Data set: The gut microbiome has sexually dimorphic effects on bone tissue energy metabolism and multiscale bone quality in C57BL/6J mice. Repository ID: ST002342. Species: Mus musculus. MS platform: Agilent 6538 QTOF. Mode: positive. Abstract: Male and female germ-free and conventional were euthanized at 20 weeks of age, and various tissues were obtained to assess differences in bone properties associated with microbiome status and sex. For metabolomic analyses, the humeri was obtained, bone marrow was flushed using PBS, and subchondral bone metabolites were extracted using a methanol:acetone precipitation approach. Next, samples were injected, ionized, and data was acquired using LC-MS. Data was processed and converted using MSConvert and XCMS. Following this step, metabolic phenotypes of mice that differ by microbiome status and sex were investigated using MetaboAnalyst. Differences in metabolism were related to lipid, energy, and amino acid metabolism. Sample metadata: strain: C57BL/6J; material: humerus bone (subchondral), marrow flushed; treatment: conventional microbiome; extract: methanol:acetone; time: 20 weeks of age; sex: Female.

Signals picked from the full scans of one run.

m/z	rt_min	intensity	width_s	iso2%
133.956	22.73	3.0e3	14	-
394.876	22.75	2.1e3	19	-
410.847	22.77	3.3e3	15	-
227.158	22.77	3.0e3	29	-
709.819	22.77	2.8e3	15	-
478.838	22.79	2.7e3	33	-
530.855	22.82	3.5e3	56	-
752.785	22.82	2.3e3	11	-
175.118	22.82	2.2e3	18	-
557.874	22.82	2.1e3	20	-
981.761	22.84	2.2e3	14	-
614.810	22.86	3.3e3	60	-
625.854	22.86	2.7e3	40	-
124.160	22.89	4.0e3	94	-
124.249	22.89	2.3e3	8	-
447.894	22.91	3.9e3	45	-
762.809	22.91	3.0e3	23	-
515.882	22.91	3.0e3	49	-
820.772	22.91	2.5e3	15	-
684.795	22.91	2.4e3	20	-
104.104	22.93	5.8e3	93	-
818.770	22.93	3.6e3	69	-
845.789	22.93	2.9e3	40	-
777.799	22.93	2.6e3	22	-
410.854	22.95	3.2e3	10	-
709.810	22.95	2.7e3	11	-
888.756	22.95	2.6e3	19	-
354.892	22.98	3.6e3	34	-
734.812	22.98	2.8e3	26	-
682.794	23.00	3.8e3	31	-
1090.716	23.00	2.3e3	11	-
422.875	23.02	5.1e3	106	-
546.823	23.02	3.4e3	67	-
954.744	23.02	2.8e3	48	-
734.802	23.02	2.7e3	10	-
124.183	23.02	2.5e3	33	-
394.876	23.07	2.3e3	14	-
750.783	23.09	4.3e3	72	-
870.783	23.09	3.6e3	108	-
752.785	23.09	2.3e3	12	-
886.756	23.11	3.2e3	67	-
598.842	23.14	4.6e3	91	-
991.794	23.14	2.2e3	27	-
802.797	23.16	3.7e3	49	-
175.030	23.16	3.4e3	15	-
298.965	23.16	2.8e3	26	-
734.812	23.16	2.8e3	7	-
245.095	23.18	4.3e3	101	-
245.127	23.20	3.2e3	12	-
124.191	23.20	2.2e3	22	-
295.147	23.25	3.1e3	91	-
295.087	23.25	2.5e3	11	-
162.996	23.27	3.5e3	12	-
146.978	23.27	3.1e3	38	-
1074.742	23.27	3.1e3	52	-
124.202	23.27	2.0e3	16	-
116.102	23.29	2.8e3	5	-
1006.757	23.34	3.2e3	91	-
839.830	23.34	2.5e3	19	-
134.016	23.36	3.5e3	42	-
1022.732	23.36	2.6e3	31	-
162.992	23.39	4.8e3	63	-
437.183	23.39	3.0e3	19	-
666.822	23.41	3.6e3	82	-
104.958	23.43	4.3e3	18	-
898.784	23.43	3.2e3	94	-
447.901	23.43	2.8e3	10	-
786.826	23.45	2.9e3	68	-
1142.730	23.45	2.4e3	30	-
176.062	23.50	2.8e3	10	-
938.770	23.54	3.4e3	121	-
490.861	23.54	3.1e3	74	-
124.163	23.57	3.4e3	8	-
705.573	23.59	3.3e3	65	-
626.838	23.61	3.7e3	109	-
349.176	23.61	2.6e3	23	-
1058.773	23.61	2.4e3	33	-
830.796	23.63	3.9e3	95	-
558.852	23.63	3.3e3	59	-
1059.778	23.66	2.7e3	30	-
447.894	23.68	3.3e3	10	-
515.882	23.68	2.9e3	23	-
990.787	23.68	2.8e3	71	-
948.803	23.70	5.2e3	79	-
762.809	23.70	4.1e3	61	-
1016.789	23.70	4.0e3	67	-
635.874	23.70	3.5e3	64	-
1126.759	23.70	2.2e3	11	-
1382.721	23.73	3.5e3	67	-
651.855	23.73	2.9e3	34	-
880.816	23.75	5.2e3	82	-
771.845	23.75	3.6e3	83	-
1236.718	23.77	4.2e3	84	-
703.855	23.77	3.8e3	44	-
567.882	23.77	3.5e3	57	-
1152.763	23.77	2.8e3	52	-
818.770	23.77	2.4e3	15	-
1314.732	23.79	4.2e3	69	-
583.873	23.79	3.1e3	108	-
1304.704	23.79	3.0e3	37	-
